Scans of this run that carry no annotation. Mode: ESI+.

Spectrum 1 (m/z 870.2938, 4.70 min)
s (>50%):
199.0362, 229.0469, 231.0628, 249.0728, 337.1070
m (10-50%):
200.0410, 203.0684, 207.0655, 213.0527, 230.0517, 232.0659, 250.0762, 309.1110, 457.1475, 458.1518
w (<10%):
115.1101, 153.1918, 175.0397, 277.0860, 337.1390, 444.9239, 530.7285, 669.4962

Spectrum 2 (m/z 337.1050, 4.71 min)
s (>50%):
221.0959, 249.0908, 309.1119
m (10-50%):
179.0859, 181.1008, 193.1014, 203.0703, 231.0798, 277.0860, 337.1066
w (<10%):
178.0776, 191.0853, 203.0862, 203.1018, 205.1015, 206.0727, 209.0959, 219.0803, 222.1037, 233.0956, 249.1150, 259.0760, 263.1057, 275.0689, 281.1173, 291.1019, 295.0966, 305.0811

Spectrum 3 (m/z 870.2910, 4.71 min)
s (>50%):
229.0470, 231.0627, 249.0731
m (10-50%):
199.0363, 203.0673, 230.0503, 232.0660, 250.0764, 391.1143, 457.1468, 458.1494
w (<10%):
171.0427, 200.0400, 213.0528, 247.0584, 337.1084, 392.1179

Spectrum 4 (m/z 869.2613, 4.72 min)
s (>50%):
229.0470, 231.0626, 249.0731
m (10-50%):
199.0365, 203.0675, 391.1149, 457.1468
w (<10%):
171.0414, 213.0521, 247.0571

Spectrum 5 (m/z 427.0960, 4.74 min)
s (>50%):
161.0232, 193.0495
m (10-50%):
133.0284, 165.0545, 175.0388, 191.0701, 207.0650, 221.0441, 289.0492, 317.0443, 367.0807, 377.0651, 395.0749
w (<10%):
105.0339, 147.0439, 151.0389, 159.0440, 179.0338, 205.0490, 223.0594, 233.0398, 261.0543, 307.0590, 321.0753, 335.0539, 345.0392, 349.0703, 409.0912

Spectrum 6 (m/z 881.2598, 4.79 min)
s (>50%):
229.0470
m (10-50%):
197.0210, 231.0633, 261.0729, 391.1152, 405.0936, 437.1203, 451.1357, 469.1521
w (<10%):
198.0286, 199.0367, 230.0506, 262.0776, 263.0789, 373.0690, 377.0994, 419.1109

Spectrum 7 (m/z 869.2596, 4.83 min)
s (>50%):
231.0627
m (10-50%):
199.0365, 229.0472, 249.0729
w (<10%):
126.9164, 181.9632, 203.0679, 334.3897, 338.0276, 391.1156, 506.0461, 815.2695

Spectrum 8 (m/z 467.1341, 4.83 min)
s (>50%):
379.1514, 391.1149, 423.1413, 435.1049
m (10-50%):
229.0470, 261.0732, 313.0674, 467.1366
w (<10%):
191.0703, 198.0288, 199.0364, 201.0524, 202.0602, 213.0524, 217.0497, 217.0835, 225.0161, 231.0632, 245.0412, 245.0781, 257.0416, 259.0572, 260.0653, 269.0777, 272.0653, 347.1255, 403.0789, 453.1156

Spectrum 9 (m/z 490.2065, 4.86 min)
s (>50%):
363.0860
m (10-50%):
207.0649, 303.0648, 331.0598
w (<10%):
175.0388, 193.0497, 247.0753, 275.0698, 307.0960, 321.0756, 335.0911, 349.0701, 353.1016, 381.0963, 395.1124

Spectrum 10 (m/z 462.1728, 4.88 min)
s (>50%):
207.0653, 363.0861
m (10-50%):
175.0389, 193.0496, 205.0493, 275.0698, 303.0650, 321.0754, 331.0600, 353.1019, 381.0966, 395.1129
w (<10%):
147.0439, 165.0551, 179.0704, 206.0529, 221.0806, 247.0761, 265.0863, 277.0869, 293.0810, 307.0962, 317.0819, 335.0908, 349.0696, 367.1180, 371.1134, 385.1295

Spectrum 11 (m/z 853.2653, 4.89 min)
s (>50%):
261.0730, 409.1261, 435.1050, 441.1525
m (10-50%):
377.0995, 379.1521, 391.1139, 467.1302
w (<10%):
79.9029, 102.0944, 128.9230, 186.8275, 202.0591, 217.0827, 229.0472, 338.6893, 423.1415, 440.1394, 534.8713, 784.8953

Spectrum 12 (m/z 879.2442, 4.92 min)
s (>50%):
435.1048, 467.1323
m (10-50%):
391.1143
w (<10%):
231.0631, 379.1495, 403.0760, 423.1419, 451.1019

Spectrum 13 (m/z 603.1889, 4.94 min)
s (>50%):
191.0702
m (10-50%):
159.0441, 175.0390, 189.0545, 193.0499, 207.0649, 603.1854
w (<10%):
119.0860, 131.0492, 147.0444, 165.0537, 190.0631, 192.0778, 205.0500, 207.0471, 333.0752, 365.1067, 397.1289, 398.0225, 466.6944, 501.8646

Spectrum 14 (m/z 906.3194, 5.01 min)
s (>50%):
207.0651
m (10-50%):
175.0389, 193.0495
w (<10%):
147.0440, 363.0856

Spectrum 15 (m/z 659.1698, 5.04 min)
s (>50%):
229.0470, 246.0496, 659.1735
m (10-50%):
231.0267, 452.1073, 453.1148
w (<10%):
175.0394, 193.0492, 207.0658, 214.0236, 228.0396, 230.0561, 243.0627, 244.0711, 245.0427, 246.0737, 247.0581, 255.0632, 285.0731, 313.0677, 391.1173, 435.1066, 451.1396, 453.1725, 553.1885, 597.1714, 615.1835, 641.1627

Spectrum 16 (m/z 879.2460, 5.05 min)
s (>50%):
229.0469, 467.1310
m (10-50%):
260.0659, 261.0729, 435.1048
w (<10%):
170.8116, 179.0698, 193.0506, 207.0651, 217.0830, 227.0318, 228.0398, 229.0686, 230.0554, 231.0617, 319.6824, 379.1509, 391.1149, 403.0768, 423.1394, 619.6640

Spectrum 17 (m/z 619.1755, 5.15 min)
s (>50%):
207.0650
m (10-50%):
147.0439, 175.0388, 193.0494, 335.0910, 363.0862
w (<10%):
119.0493, 165.0547, 177.0550, 179.0701, 189.0542, 191.0703, 205.0491, 275.0699, 293.0809, 303.0650, 307.0955, 309.1123, 321.0760, 331.0599, 337.1079, 364.0924, 381.0973, 395.1136, 463.1143, 519.1074, 537.1190

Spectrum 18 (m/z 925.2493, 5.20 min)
s (>50%):
467.1311
m (10-50%):
423.1410, 435.1055, 481.1096
w (<10%):
187.9910, 229.0482, 247.0585, 260.0662, 261.0749, 275.0534, 379.1515, 391.1160, 449.0845, 891.5601, 898.8622

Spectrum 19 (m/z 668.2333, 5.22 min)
s (>50%):
363.0859
m (10-50%):
207.0651, 303.0650
w (<10%):
147.0440, 175.0387, 193.0493, 275.0704, 307.0965, 331.0602, 335.0909, 353.1016, 381.0970

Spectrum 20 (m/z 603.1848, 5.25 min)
s (>50%):
191.0704, 207.0652, 289.0858, 365.1019
m (10-50%):
147.0443, 159.0441, 175.0386, 179.0702, 189.0546, 190.0602, 190.0859, 193.0491, 261.0911, 277.0856, 305.0796, 309.1118, 333.0758, 337.1072, 347.0909, 603.1857
w (<10%):
192.0763, 208.0696, 219.0656, 233.0964, 259.0750, 319.0966, 379.1183, 397.1316

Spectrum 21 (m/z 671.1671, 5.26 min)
s (>50%):
177.0545, 191.0703
m (10-50%):
149.0593, 150.0637, 178.0578, 192.0736, 207.0653, 208.0692, 209.0810, 210.0849, 465.1155
w (<10%):
90.9771, 159.0440, 160.9379, 162.0630, 175.0396, 178.0720, 193.0494, 193.1655, 221.0820, 222.0848, 227.0330, 228.0401, 229.0461, 259.0577, 365.0982, 366.1032, 640.4747

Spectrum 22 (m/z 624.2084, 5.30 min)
s (>50%):
207.0651
m (10-50%):
147.0438, 175.0389, 193.0495, 531.1647
w (<10%):
91.9519, 135.0438, 165.0554, 195.0654, 237.0915, 239.7799, 263.0707, 265.0851, 291.0643, 297.1130, 323.0920, 325.1066, 351.0844, 369.0979, 445.7522

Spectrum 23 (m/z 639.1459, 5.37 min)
s (>50%):
227.0315, 228.0391, 229.0471
m (10-50%):
207.0654, 390.1066
w (<10%):
175.0390, 176.0423, 177.0552, 191.0703, 193.0500, 194.0536, 208.0690, 365.1014, 366.1045, 389.1014, 433.0891, 595.1569

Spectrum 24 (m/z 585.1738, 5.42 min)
s (>50%):
200.0444, 202.0601
m (10-50%):
189.0551, 207.0646, 377.1026, 379.1147, 407.1093, 585.1718
w (<10%):
79.9553, 140.0683, 143.8613, 147.0443, 175.0382, 197.1486, 201.0537, 263.0656, 311.1907, 318.0860, 346.0831, 347.0915, 541.1826, 555.0359

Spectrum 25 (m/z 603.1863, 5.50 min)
s (>50%):
191.0701
m (10-50%):
159.0440, 189.0545, 365.1019
w (<10%):
119.0856, 131.0491, 175.0393, 207.0652, 259.0753, 277.0855, 287.0715, 289.0854, 291.1009, 303.0657, 305.0800, 317.0798, 347.0922, 397.1285, 603.1840

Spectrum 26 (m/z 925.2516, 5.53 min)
s (>50%):
229.0467, 260.0652
m (10-50%):
245.0426
w (<10%):
270.1219, 319.3719, 504.7127, 836.1786

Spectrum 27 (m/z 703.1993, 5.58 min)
s (>50%):
229.0468, 260.0651
m (10-50%):
245.0424, 259.0579, 703.1967
w (<10%):
103.9273, 213.0441, 213.8286, 228.0397, 231.0271, 258.0516, 347.2350, 435.1024, 466.1149, 634.3102

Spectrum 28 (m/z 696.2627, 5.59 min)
s (>50%):
207.0650
m (10-50%):
175.0388, 193.0495
w (<10%):
147.0438, 165.0545, 363.0851, 409.0922

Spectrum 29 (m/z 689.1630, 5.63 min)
s (>50%):
689.1640
m (10-50%):
245.0214, 276.0397, 657.1352
w (<10%):
78.0909, 90.0528, 114.9913, 119.1004, 243.1464, 419.2901, 451.0797, 452.0859, 550.5983, 553.5182, 662.0693

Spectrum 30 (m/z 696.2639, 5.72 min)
s (>50%):
207.0650
m (10-50%):
175.0388, 193.0494
w (<10%):
147.0439, 165.0546, 363.0859

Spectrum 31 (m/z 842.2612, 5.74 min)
s (>50%):
207.0650
m (10-50%):
147.0443, 175.0388, 193.0494, 363.0841
w (<10%):
189.0545, 191.0708, 218.8693, 307.7105, 381.0995, 494.1517, 678.9484

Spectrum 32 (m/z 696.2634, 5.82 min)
s (>50%):
207.0651
m (10-50%):
175.0389, 193.0494
w (<10%):
147.0439, 165.0547, 335.0910, 363.0857, 409.0918

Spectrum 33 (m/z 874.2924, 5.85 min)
s (>50%):
207.0651
m (10-50%):
175.0389, 193.0495, 303.0648, 363.0862
w (<10%):
147.0439, 165.0548, 179.0703, 275.0703, 331.0591, 335.0902, 381.0961

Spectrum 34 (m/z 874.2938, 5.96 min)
s (>50%):
207.0650
m (10-50%):
175.0389, 193.0495
w (<10%):
147.0441, 165.0555, 303.0667, 335.0928, 363.0850, 381.0969

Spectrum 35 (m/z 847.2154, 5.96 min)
s (>50%):
229.0469
m (10-50%):
207.0658, 230.0545, 435.1042
w (<10%):
175.0407, 193.0491, 227.0317, 228.0393, 229.0684, 231.0631, 350.2626, 437.1215, 641.1602

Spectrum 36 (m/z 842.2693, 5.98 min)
s (>50%):
207.0650
m (10-50%):
175.0388, 193.0495, 395.1121
w (<10%):
147.0439, 303.0649, 335.0918, 363.0862, 381.0972

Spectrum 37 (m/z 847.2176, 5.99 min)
s (>50%):
229.0471
m (10-50%):
228.0395, 230.0548, 231.0626, 435.1039, 641.1580
w (<10%):
175.0380, 207.0653, 208.0675, 227.0310, 435.0489, 657.7414

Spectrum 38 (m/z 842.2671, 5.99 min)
s (>50%):
207.0650
m (10-50%):
175.0389, 193.0492
w (<10%):
147.0440, 165.0550, 331.0601, 335.0912, 363.0853, 381.0974, 395.1120

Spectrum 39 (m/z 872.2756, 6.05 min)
s (>50%):
207.0651
m (10-50%):
175.0389, 193.0496
w (<10%):
147.0439, 165.0545, 179.0700, 205.0496, 363.0861

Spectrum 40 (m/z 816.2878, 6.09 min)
s (>50%):
207.0650
m (10-50%):
147.0445, 175.0391, 193.0495
w (<10%):
166.0406, 172.9690, 226.2261, 310.3719, 363.0858, 383.7380, 465.1440, 538.9313, 542.7458, 597.2244

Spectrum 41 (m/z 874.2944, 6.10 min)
s (>50%):
207.0650
m (10-50%):
175.0386, 193.0495, 363.0865
w (<10%):
147.0443, 165.0552, 303.0647, 335.0903, 381.0975, 504.0434, 552.2501, 866.5709

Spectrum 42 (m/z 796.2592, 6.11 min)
s (>50%):
207.0653
m (10-50%):
147.0443, 175.0387, 193.0500
w (<10%):
191.9470, 206.0567, 222.0301, 273.7782, 298.8516, 717.0106

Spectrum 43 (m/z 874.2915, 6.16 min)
s (>50%):
207.0650
m (10-50%):
175.0389, 193.0495
w (<10%):
147.0439, 363.0860

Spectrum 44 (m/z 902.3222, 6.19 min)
s (>50%):
207.0651
m (10-50%):
175.0389, 193.0496
w (<10%):
147.0443, 165.0545, 303.0639, 363.0861

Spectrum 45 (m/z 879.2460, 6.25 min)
s (>50%):
229.0469
m (10-50%):
230.0548, 260.0652, 435.1052
w (<10%):
228.0394, 245.0413, 391.1154, 436.1113, 467.1299, 641.1620, 879.2485

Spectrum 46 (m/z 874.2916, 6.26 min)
s (>50%):
207.0651
m (10-50%):
175.0388, 193.0495, 363.0858
w (<10%):
147.0437, 303.0640, 335.0917, 381.0966

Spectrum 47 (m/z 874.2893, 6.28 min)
s (>50%):
207.0651
m (10-50%):
175.0389, 193.0494, 363.0863
w (<10%):
147.0441, 165.0549, 179.0708, 303.0652, 331.0605, 335.0924, 381.0970

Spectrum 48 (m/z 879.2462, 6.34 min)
s (>50%):
229.0470
m (10-50%):
230.0547, 260.0652, 435.1041
w (<10%):
86.9499, 87.8932, 216.0422, 228.0392, 245.0426, 247.0567, 259.0577, 260.0904, 391.1125, 467.1320, 467.9846, 879.2438

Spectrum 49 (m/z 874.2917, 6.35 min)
s (>50%):
207.0650
m (10-50%):
175.0388, 193.0496, 363.0851
w (<10%):
147.0439, 165.0550, 303.0661, 335.0930, 381.0981

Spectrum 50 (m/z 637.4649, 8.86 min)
s (>50%):
637.4639
m (10-50%):
311.2197, 367.2466
w (<10%):
293.2091, 294.8821, 303.3239, 310.3575

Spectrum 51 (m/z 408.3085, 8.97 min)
s (>50%):
81.0190, 250.1775
m (10-50%):
94.0268, 108.0423, 136.0732, 150.0892, 164.1046, 178.1201, 192.1364, 206.1514, 221.1753, 266.1720
w (<10%):
122.0577, 134.9478, 146.9561, 178.8018, 220.1681, 236.1607, 248.1611

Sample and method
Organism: Stachytarpheta cayennensis
Mass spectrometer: Q Exactive
Sample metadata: material: plant; latitude and longitude as deposited: 21.63 N, 158.04 W; extract: methanol-water (4:1); method: C18 reverse phase, positive mode, Q Exactive
Data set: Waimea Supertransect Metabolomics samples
